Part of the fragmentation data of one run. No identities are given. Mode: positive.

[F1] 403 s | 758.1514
big peaks [over 50%]:
184.073
small peaks [up to 10%]:
185.075

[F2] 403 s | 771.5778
big peaks [over 50%]:
760.584 / 184.073
mid-size peaks [10 to 50%]:
761.589 / 723.491 / 185.076
small peaks [up to 10%]:
769.143 / 599.502

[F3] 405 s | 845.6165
big peaks [over 50%]:
834.604
mid-size peaks [10 to 50%]:
845.617 / 835.605 / 797.506 / 673.516 / 184.073
small peaks [up to 10%]:
836.609 / 787.608

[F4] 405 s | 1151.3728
big peaks [over 50%]:
782.568 / 760.598
mid-size peaks [10 to 50%]:
1151.372 / 835.587 / 834.595 / 783.580 / 782.611 / 761.593 / 760.564 / 673.524 / 599.507
small peaks [up to 10%]:
783.539

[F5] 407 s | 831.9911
big peaks [over 50%]:
811.603 / 810.597
mid-size peaks [10 to 50%]:
812.611 / 773.509 / 649.517 / 184.071
small peaks [up to 10%]:
808.582 / 786.602 / 627.524 / 185.076

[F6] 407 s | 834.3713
big peaks [over 50%]:
184.073
mid-size peaks [10 to 50%]:
831.941
small peaks [up to 10%]:
651.533 / 550.329 / 524.371 / 506.361 / 185.168 / 185.066 / 184.962 / 184.857 / 125.000 / 86.097

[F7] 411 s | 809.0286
big peaks [over 50%]:
788.605 / 787.604 / 786.595 / 749.509 / 184.073
mid-size peaks [10 to 50%]:
789.611 / 773.506 / 750.509 / 626.524 / 625.517 / 603.529
small peaks [up to 10%]:
790.631 / 790.610 / 790.581 / 649.518 / 604.560 / 185.074 / 146.979

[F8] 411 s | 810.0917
big peaks [over 50%]:
184.072
mid-size peaks [10 to 50%]:
808.014 / 124.999
small peaks [up to 10%]:
526.328 / 524.369 / 506.361 / 185.168 / 184.961 / 184.856 / 86.097

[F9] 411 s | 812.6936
big peaks [over 50%]:
185.075 / 184.072
mid-size peaks [10 to 50%]:
810.013 / 186.076
small peaks [up to 10%]:
124.999

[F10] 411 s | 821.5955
big peaks [over 50%]:
810.597
mid-size peaks [10 to 50%]:
812.605 / 811.607 / 773.517 / 184.071
small peaks [up to 10%]:
809.568 / 808.583 / 650.514 / 649.514

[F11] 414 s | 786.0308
big peaks [over 50%]:
184.072
mid-size peaks [10 to 50%]:
784.094 / 124.999
small peaks [up to 10%]:
603.534 / 524.370 / 502.329 / 185.167 / 184.961 / 184.856 / 86.097

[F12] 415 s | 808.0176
big peaks [over 50%]:
787.600 / 786.599 / 749.509 / 625.516
mid-size peaks [10 to 50%]:
788.606 / 603.534 / 184.072
small peaks [up to 10%]:
806.006 / 185.076 / 146.980

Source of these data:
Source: Mus musculus
This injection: strain: C57BL/6; material: plasma; time: 16 weeks of age; treatment: high-fat diet
Project: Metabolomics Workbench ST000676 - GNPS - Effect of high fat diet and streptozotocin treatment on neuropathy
